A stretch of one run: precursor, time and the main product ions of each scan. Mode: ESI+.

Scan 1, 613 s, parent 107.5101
strong (>30%): 95.0045 85.9982 96.0012 86.9967 104.0094
medium (5-30%): 76.9909 105.0123 88.8968 106.0065 88.9230 89.9337 90.9357 99.1260
weak (<5%): 99.9407

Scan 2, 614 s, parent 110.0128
strong (>30%): 86.9959 96.0014
medium (5-30%): 77.9897 105.0066 99.0048
weak (<5%): 97.0037

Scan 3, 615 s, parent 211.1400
strong (>30%): 211.1387
medium (5-30%): 98.0518 143.9897 84.9502 84.0704 194.1048 125.9549 86.0851 129.9752 198.8571 88.8969 131.9280 148.9855 148.9976 138.1192 108.0390 114.0849 183.1529

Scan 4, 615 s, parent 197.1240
strong (>30%): 197.1243
medium (5-30%): 125.9559 173.9779 172.9769 167.9682 163.9348 190.9892 191.9867 84.9302 141.9771 113.9356 124.1061 169.1255 183.0810 158.0004 125.0627 98.0562 142.9621

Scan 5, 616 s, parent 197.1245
strong (>30%): 197.1266
medium (5-30%): 98.0516 117.9292 154.0673 172.9837 172.9717 141.1384 156.9604 147.9700 151.9684 110.0639 131.9453 124.0958 108.9508 149.9524 157.9806 111.0699 189.0021

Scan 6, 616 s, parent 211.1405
strong (>30%): 211.1406
medium (5-30%): 86.0873 138.1213 123.0871 161.9999 167.1497 125.9862 149.9347 189.9979 183.1502 107.9171 172.9780 185.1578
weak (<5%): 84.0704 176.9200 154.0626 170.0462 178.9971

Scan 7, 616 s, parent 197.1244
strong (>30%): 197.1258
medium (5-30%): 169.1299 172.9727 145.9711 190.9828 124.1044 140.9446 141.1332 117.9880 126.0709 137.0369 83.9419 133.9430 99.9396 128.9476 110.0533 166.9875 178.9559

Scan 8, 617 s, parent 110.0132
strong (>30%): 86.9962 96.0024
medium (5-30%): 105.0068 77.9908 99.0064 97.0030

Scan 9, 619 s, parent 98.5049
strong (>30%): 96.0017 86.9966
medium (5-30%): 97.0030 77.9922 87.9996

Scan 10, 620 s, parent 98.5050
strong (>30%): 96.0015 86.9963
medium (5-30%): 82.9902 97.0033
weak (<5%): 85.9978 78.9914

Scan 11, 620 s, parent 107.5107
strong (>30%): 85.9984 95.0044
medium (5-30%): 93.0117 86.9946 79.0428 90.8926 104.0125

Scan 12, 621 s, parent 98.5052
strong (>30%): 86.9971 96.0018
medium (5-30%): 97.0027 95.0047 90.9814
weak (<5%): 87.9959

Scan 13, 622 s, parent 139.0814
strong (>30%): 139.0823 121.0693
medium (5-30%): 121.0404 131.9622 95.0783 128.9542 90.8943 120.0495 116.9672
weak (<5%): 99.9376

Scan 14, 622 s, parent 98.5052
strong (>30%): 96.0022 86.9948
medium (5-30%): 85.9988 90.9493 95.0017

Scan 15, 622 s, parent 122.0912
strong (>30%): 105.0628 122.0911
medium (5-30%): 88.0147
weak (<5%): 113.9585

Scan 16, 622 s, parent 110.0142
strong (>30%): 86.9970 96.0022
medium (5-30%): 77.9897 99.0082 106.0107
weak (<5%): 99.9416 105.0051

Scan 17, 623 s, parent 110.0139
strong (>30%): 86.9968 96.0024
medium (5-30%): 105.0088 77.9918 99.0082 85.9997 95.0039
weak (<5%): 106.0107

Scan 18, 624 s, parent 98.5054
strong (>30%): 86.9970 96.0021
medium (5-30%): 85.9974 88.9451 96.0763

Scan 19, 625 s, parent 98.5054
strong (>30%): 86.9975 96.0027
medium (5-30%): 87.0690 95.0053 90.9416
weak (<5%): 85.9973 87.9983

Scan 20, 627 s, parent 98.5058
strong (>30%): 86.9969 96.0021
medium (5-30%): 77.9932 79.0107 88.9457 90.9336
weak (<5%): 85.9964

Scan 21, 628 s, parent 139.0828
strong (>30%): 139.0820 121.0687
medium (5-30%): 109.0708 116.9613 108.0623 114.8969 82.0061 74.9472 111.0900 97.9477 135.9377 82.9262
weak (<5%): 110.0510

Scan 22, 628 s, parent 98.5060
strong (>30%): 96.0026 86.9979
medium (5-30%): 90.9430 87.9945 77.9889

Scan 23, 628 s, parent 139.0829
strong (>30%): 139.0828
medium (5-30%): 121.0675 134.0105 121.9853 110.0869 99.9415 109.0717 119.9537 120.0423 109.0601 117.9535 125.9762

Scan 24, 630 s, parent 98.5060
strong (>30%): 96.0030 86.9974 77.9917
medium (5-30%): 88.9476 90.9429 87.0261 95.9161 95.9813

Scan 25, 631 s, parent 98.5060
strong (>30%): 96.0041 86.9978
medium (5-30%): 95.9844 87.0561 90.9375 88.9459

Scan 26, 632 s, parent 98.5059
strong (>30%): 96.0031 86.9968
medium (5-30%): 95.0069 90.9399

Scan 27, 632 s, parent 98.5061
strong (>30%): 96.0039 86.9965
medium (5-30%): 86.0007 90.9419 77.9912

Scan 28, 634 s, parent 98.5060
strong (>30%): 86.9957 96.0037
medium (5-30%): 98.5061 94.1227 95.5078 78.4914 96.5013

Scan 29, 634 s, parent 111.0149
strong (>30%): 86.9972 96.0036
medium (5-30%): 99.0058 87.9965 96.9992 106.0103 105.0072 88.9928

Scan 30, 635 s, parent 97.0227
strong (>30%): 86.9977 85.9995
medium (5-30%): 88.0039 86.8958

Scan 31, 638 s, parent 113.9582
strong (>30%): 90.9409 113.9583 100.9372
medium (5-30%): 91.9337 109.0042 108.9503 97.0245 89.9414

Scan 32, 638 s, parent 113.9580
strong (>30%): 90.9408 113.9579 108.9516
medium (5-30%): 91.9388

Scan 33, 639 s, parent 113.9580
strong (>30%): 113.9586 90.9416 100.9347
medium (5-30%): 91.9412 88.9467

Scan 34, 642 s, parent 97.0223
strong (>30%): 86.9966
medium (5-30%): 87.7427

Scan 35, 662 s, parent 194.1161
strong (>30%): 194.1128
medium (5-30%): 135.0393 125.9643 154.0492 154.0688 170.9687 147.0791 179.0960 165.1118 124.1083 152.1031 141.9683 108.0508 189.0626 146.9690
weak (<5%): 181.1304

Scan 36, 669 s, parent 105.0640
strong (>30%): 105.0645
medium (5-30%): 79.0469
weak (<5%): 86.9974

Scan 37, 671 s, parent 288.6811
strong (>30%): 110.0654 116.0660 223.1573
medium (5-30%): 178.1304 251.1500 224.1533 86.0893 245.1302 242.9397 252.2089 265.0536 161.1051 84.0735 151.0066 183.1511 154.0950 156.0957 211.1457

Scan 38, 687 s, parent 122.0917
strong (>30%): 105.0637
medium (5-30%): 122.0928 106.0690

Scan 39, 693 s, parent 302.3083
strong (>30%): 302.3080
medium (5-30%): 227.0876 106.0816 115.0453 244.0742 178.0070 90.9629 211.1269
weak (<5%): 129.0998 170.9119 119.0818 156.0890 284.2938 275.1781 281.0082

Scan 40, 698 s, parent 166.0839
strong (>30%): 120.0751 166.0833
medium (5-30%): 149.0576 121.0807
weak (<5%): 161.9941

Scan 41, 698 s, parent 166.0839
strong (>30%): 120.0762 166.0823
medium (5-30%): 103.0470 149.0566 139.1198 121.0821
weak (<5%): 150.0660

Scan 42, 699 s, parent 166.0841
strong (>30%): 120.0760
medium (5-30%): 166.0835 103.0481 121.0775 149.0671
weak (<5%): 120.0497

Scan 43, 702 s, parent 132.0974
strong (>30%): 86.0886 132.1004
medium (5-30%): 106.0087 97.0059 113.9599

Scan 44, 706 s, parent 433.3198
strong (>30%): 301.1151 84.0730
medium (5-30%): 109.0961 95.0796 123.1111 85.0938 97.0915 341.3128 375.1502 431.3400 137.1263 299.2557 302.1097 248.9705 266.0807 96.0806 246.1438 267.2569

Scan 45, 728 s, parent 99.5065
strong (>30%): 97.0038
medium (5-30%): 87.9975 86.9983 88.9904 97.0226 92.9923 98.0024 94.9375
weak (<5%): 96.0043

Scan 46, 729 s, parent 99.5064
strong (>30%): 97.0029 96.0020
medium (5-30%): 87.9962 79.9887 77.9922 89.0801

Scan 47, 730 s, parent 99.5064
strong (>30%): 97.0034 96.0027 98.0017
medium (5-30%): 88.0003 86.9987 88.9979 79.0031

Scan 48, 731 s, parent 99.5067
strong (>30%): 97.0028 86.9985 87.9971
medium (5-30%): 90.9444 98.0057 96.0040 92.9428 77.9902

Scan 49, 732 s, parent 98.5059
strong (>30%): 96.0028 86.9985 97.0024
medium (5-30%): 87.9982 87.0899 77.9908 89.9343 88.9466

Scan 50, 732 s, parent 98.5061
strong (>30%): 96.0029 86.9978
medium (5-30%): 97.0042 94.0007 87.9958 89.9507 78.9473 88.9940

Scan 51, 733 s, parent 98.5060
strong (>30%): 86.9981 96.0031
medium (5-30%): 95.0059 97.0034 90.9414
weak (<5%): 74.9356 77.9900

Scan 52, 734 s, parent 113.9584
strong (>30%): 90.9414 113.9585 108.9519
medium (5-30%): 99.0023 100.9370 108.0035 100.0022
weak (<5%): 93.9775 92.9424 111.0122

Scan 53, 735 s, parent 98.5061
strong (>30%): 86.9966 96.0035
medium (5-30%): 87.9981 86.0015 97.0031
weak (<5%): 90.9406

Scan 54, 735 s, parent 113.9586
strong (>30%): 90.9409 113.9577
medium (5-30%): 108.9535 100.9356 89.9920 74.9295 99.0019 100.0029

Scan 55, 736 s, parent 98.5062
strong (>30%): 96.0025 86.9973
medium (5-30%): 85.9983
weak (<5%): 76.9912 87.0958 95.0028 90.9413 82.9884 77.9019

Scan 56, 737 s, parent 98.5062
strong (>30%): 86.9970 96.0029
medium (5-30%): 97.0030 95.0049 87.9956
weak (<5%): 77.9898

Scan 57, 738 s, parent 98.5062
strong (>30%): 86.9970 96.0032
medium (5-30%): 77.9919 95.0052 87.9953

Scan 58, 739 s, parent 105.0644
strong (>30%): 105.0642
medium (5-30%): 97.0037 102.0397 103.0483

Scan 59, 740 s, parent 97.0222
strong (>30%): 86.9979
medium (5-30%): 85.9994 95.0048
weak (<5%): 86.0626 87.0710

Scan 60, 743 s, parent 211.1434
strong (>30%): 86.0904 104.9747 143.9944 151.0843 167.9480 84.0749 131.9174 162.0068 199.0847 102.9660 168.0782 174.0199 129.9301 147.0887 114.0810 182.8785 195.0424 167.0019

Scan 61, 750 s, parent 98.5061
strong (>30%): 96.0031 86.9967
medium (5-30%): 77.9910 90.9392
weak (<5%): 96.9436

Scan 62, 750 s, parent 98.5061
strong (>30%): 96.0032 86.9955
medium (5-30%): 97.0044 88.0160 77.9904

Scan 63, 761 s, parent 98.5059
strong (>30%): 86.9969
medium (5-30%): 96.0030 90.9400 82.9894 77.9905

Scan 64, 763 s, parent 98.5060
strong (>30%): 96.0030 86.9987
medium (5-30%): 88.0008 77.9923

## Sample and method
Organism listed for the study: Homo sapiens
Instrument: maXis
Preparation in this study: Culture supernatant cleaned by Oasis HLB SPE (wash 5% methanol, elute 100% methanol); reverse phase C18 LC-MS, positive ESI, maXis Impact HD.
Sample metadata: setting: aerobic; method: C18 reverse phase, positive ESI, maXis Impact HD; medium: tryptic soy broth; extract: SPE, 100% methanol elution; material: culture supernatant; strain: Lactobacillus gasseri SV-16A-US
Dataset: HMP cultures full set
Keywords: bacteria, cultures, gut
